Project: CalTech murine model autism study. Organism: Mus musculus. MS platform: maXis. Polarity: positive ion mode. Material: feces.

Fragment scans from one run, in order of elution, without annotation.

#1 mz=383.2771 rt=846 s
- VERY STRONG (50-100%): 383.2796
- MEDIUM (4-15%): 87.0463, 167.1754, 189.0041, 203.1271, 216.9188, 235.0964, 253.1048, 264.8650, 265.1028, 295.0594, 321.3228, 341.1809, 376.9917, 381.1621, 381.3111
- WEAK (0-4%): 176.0170

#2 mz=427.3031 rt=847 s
- VERY STRONG (50-100%): 427.3027
- MEDIUM (4-15%): 101.0668, 125.0575, 135.0053, 139.0744, 144.1019, 165.0872, 175.1442, 219.0351, 233.2122, 255.0333, 368.9991, 381.9722, 425.1048, 425.2080, 425.2510, 425.2903, 425.3691
- WEAK (0-4%): 190.8992, 357.0764, 377.1582

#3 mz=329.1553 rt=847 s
- VERY STRONG (50-100%): 329.1575
- STRONG (15-50%): 283.1547, 306.9810
- MEDIUM (4-15%): 90.9570, 101.0558, 116.9684, 117.9586, 158.1913, 162.9068, 164.9996, 190.9048, 206.8797, 211.8835, 214.8737, 217.8846, 230.8892, 235.8923, 237.8842, 240.8597, 244.0889, 245.1429, 263.8891, 276.9247, 281.8973, 282.9023, 286.9059, 286.9833, 293.1740

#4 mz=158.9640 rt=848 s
- VERY STRONG (50-100%): 90.9773
- MEDIUM (4-15%): 116.0442, 117.9589, 133.9817, 158.9672

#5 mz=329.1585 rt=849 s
- VERY STRONG (50-100%): 329.1590
- MEDIUM (4-15%): 111.1183, 118.9684, 152.0548, 158.9693, 221.0140, 230.8874, 238.8807, 246.9784, 258.8840, 261.8972, 263.8846, 264.8930, 265.8951, 271.9223, 273.0746, 280.8934, 281.8951, 281.9709, 283.1104, 283.1474, 286.1489, 286.9078, 305.0022, 305.9692, 327.1808, 327.2471, 327.3613

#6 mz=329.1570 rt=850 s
- VERY STRONG (50-100%): 329.1584
- STRONG (15-50%): 90.9739, 230.8886, 283.1530
- MEDIUM (4-15%): 158.9648, 185.9142, 191.9004, 201.0431, 209.1314, 211.2106, 220.8760, 240.2590, 243.8820, 245.8815, 260.8840, 266.8917, 280.1868, 281.9147, 293.1395, 327.0513

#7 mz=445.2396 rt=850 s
- VERY STRONG (50-100%): 445.2393
- STRONG (15-50%): 399.2341, 443.3301
- MEDIUM (4-15%): 107.9632, 158.9700, 183.0874, 216.9237, 242.8496, 247.0647, 251.0096, 274.0756, 374.9997, 400.2311, 421.2496, 427.2562, 443.2885, 443.5295
- WEAK (0-4%): 442.2867

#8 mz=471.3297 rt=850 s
- VERY STRONG (50-100%): 471.3344
- MEDIUM (4-15%): 80.9520, 135.0048, 153.0252, 191.8819, 203.0233, 205.0783, 211.0907, 241.1323, 255.0649, 282.2810, 302.9854, 306.9395, 322.7125, 333.0438, 373.2531, 378.2162, 386.9898, 397.3304, 420.8069, 433.0150, 457.0271, 459.8195, 468.3591, 469.2316
- WEAK (0-4%): 140.9591, 140.9856, 302.0297

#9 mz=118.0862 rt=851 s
- VERY STRONG (50-100%): 118.0850
- STRONG (15-50%): 116.9716, 117.9613
- MEDIUM (4-15%): 117.0697

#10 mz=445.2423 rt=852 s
- VERY STRONG (50-100%): 445.2432
- MEDIUM (4-15%): 140.9754, 150.1018, 165.1299, 203.0572, 203.1061, 216.9248, 277.8517, 341.1749, 378.9990, 399.2394, 413.3943, 442.3293, 443.2774, 443.3288
- WEAK (0-4%): 90.9786, 246.9662, 309.8876, 326.1977

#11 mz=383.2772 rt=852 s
- VERY STRONG (50-100%): 383.2789
- MEDIUM (4-15%): 175.9476, 179.0299, 233.0898, 242.2833, 260.8771, 287.9835, 295.1857, 304.2164, 337.1626, 337.2724, 381.1661, 381.2800, 381.3284

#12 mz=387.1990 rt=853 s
- VERY STRONG (50-100%): 387.1986
- STRONG (15-50%): 385.2502
- MEDIUM (4-15%): 80.9493, 90.9658, 220.0258, 266.9726, 285.0026, 287.1468, 293.7299, 313.1592, 341.1919, 385.1647
- WEAK (0-4%): 139.9852, 215.0874, 216.9277, 301.2083, 323.9550, 349.2307, 349.2817, 370.2818, 371.2793, 385.3147

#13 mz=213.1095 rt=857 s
- VERY STRONG (50-100%): 213.1105
- STRONG (15-50%): 130.0809
- MEDIUM (4-15%): 126.0157, 188.9045

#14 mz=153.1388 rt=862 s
- VERY STRONG (50-100%): 153.1401
- MEDIUM (4-15%): 95.0636, 109.0744

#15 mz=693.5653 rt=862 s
- VERY STRONG (50-100%): 693.5637
- STRONG (15-50%): 691.4587
- MEDIUM (4-15%): 87.0439, 690.4504
- WEAK (0-4%): 184.8916, 197.1126, 203.1284, 233.1794, 255.1600, 273.0365, 279.1998, 287.1808, 313.2095, 331.2268, 337.1460, 362.9290, 412.2804, 418.2529, 431.2864, 498.8000, 509.2995, 564.3313, 650.9739, 654.4550, 667.4406, 690.7891, 691.3224, 691.5432

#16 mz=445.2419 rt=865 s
- VERY STRONG (50-100%): 445.2413
- STRONG (15-50%): 399.2391, 443.2962
- MEDIUM (4-15%): 148.1197, 171.9827, 217.1184, 233.1254, 390.2166, 399.1234
- WEAK (0-4%): 150.9291, 183.0606, 184.0768, 252.8880, 315.0180, 329.0997, 357.1760, 400.2441, 442.2910

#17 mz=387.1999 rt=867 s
- VERY STRONG (50-100%): 387.2015
- STRONG (15-50%): 341.1904, 385.2559, 385.2877
- MEDIUM (4-15%): 80.9375, 90.9741, 178.9784, 216.9300, 218.9232, 240.2433, 244.9133, 290.9104, 307.9727, 316.3051, 330.3350, 334.1740, 349.2690, 362.0397, 385.1034, 385.2056

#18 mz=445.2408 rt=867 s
- VERY STRONG (50-100%): 445.2397
- MEDIUM (4-15%): 149.0984, 216.9267, 306.9026, 316.1599, 399.2268, 404.9666, 443.2702, 443.3405
- WEAK (0-4%): 80.9475, 165.0930, 168.8937, 208.0289, 218.9154, 276.8692, 277.9062, 341.1549, 341.1867, 342.1956, 357.1846, 368.2247, 399.0593, 405.9726, 425.2740, 426.3248

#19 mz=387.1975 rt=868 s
- VERY STRONG (50-100%): 387.1985
- STRONG (15-50%): 385.2569
- MEDIUM (4-15%): 80.9487, 82.9431, 90.9703, 135.9715, 150.9245, 182.9614, 184.9669, 196.8650, 218.8782, 218.8960, 218.9242, 240.1500, 251.3159, 318.9096, 337.0695, 341.1967, 342.1797, 342.7853, 382.8657
- WEAK (0-4%): 177.1617, 283.1273, 330.3402, 338.3487

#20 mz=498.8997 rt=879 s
- VERY STRONG (50-100%): 226.9510
- STRONG (15-50%): 158.9654, 362.9282
- MEDIUM (4-15%): 87.0476, 90.9776, 184.8885, 216.9019, 252.8755, 284.9402, 294.9322, 298.8252, 317.9001, 338.0227, 346.0992, 352.7990, 359.1389, 374.7054, 384.7378, 388.8533, 418.7729, 428.9604, 430.9215, 455.6950, 476.2688, 477.2773, 495.7708, 496.3274, 496.8359

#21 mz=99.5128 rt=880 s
- VERY STRONG (50-100%): 97.0106
- STRONG (15-50%): 88.0065, 98.0079
- MEDIUM (4-15%): 79.0010, 89.0028, 93.0041, 96.9886, 97.1233
- WEAK (0-4%): 87.9848

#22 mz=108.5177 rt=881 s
- VERY STRONG (50-100%): 98.0140
- STRONG (15-50%): 97.0099
- MEDIUM (4-15%): 87.0054, 95.0127, 96.0081, 98.9498, 99.9406, 106.0139

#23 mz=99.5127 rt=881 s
- VERY STRONG (50-100%): 97.0100
- STRONG (15-50%): 88.0051, 98.0067
- MEDIUM (4-15%): 74.9385, 78.9970, 89.0016
- WEAK (0-4%): 84.9946, 86.9970, 91.0105, 96.0078

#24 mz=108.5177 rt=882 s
- VERY STRONG (50-100%): 87.0047, 97.0095, 98.0140
- STRONG (15-50%): 96.0107, 106.0162
- MEDIUM (4-15%): 86.0080, 86.0505, 88.0064, 89.0064, 89.9502, 90.9030, 95.9865, 97.9585, 98.9501, 101.0081, 105.0107, 107.0119

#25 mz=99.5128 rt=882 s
- VERY STRONG (50-100%): 97.0103
- STRONG (15-50%): 87.0053, 88.0037, 98.0075
- MEDIUM (4-15%): 74.9354, 79.0178, 88.0876, 90.9487, 96.0111, 97.1044
- WEAK (0-4%): 78.9984

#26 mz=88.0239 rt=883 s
- VERY STRONG (50-100%): 77.9054, 79.0178, 86.0048

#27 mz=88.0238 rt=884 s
- VERY STRONG (50-100%): 86.0075

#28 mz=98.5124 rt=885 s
- VERY STRONG (50-100%): 87.0047, 96.0101
- STRONG (15-50%): 97.0107
- MEDIUM (4-15%): 77.9984, 82.9963, 86.0084, 88.0031, 95.0109, 96.0872
- WEAK (0-4%): 90.9421

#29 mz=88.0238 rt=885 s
- VERY STRONG (50-100%): 86.0067
- STRONG (15-50%): 78.0027, 82.9970

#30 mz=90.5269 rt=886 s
- VERY STRONG (50-100%): 87.0038, 88.0238
- STRONG (15-50%): 78.0006
- MEDIUM (4-15%): 74.9693, 88.0036, 89.0069
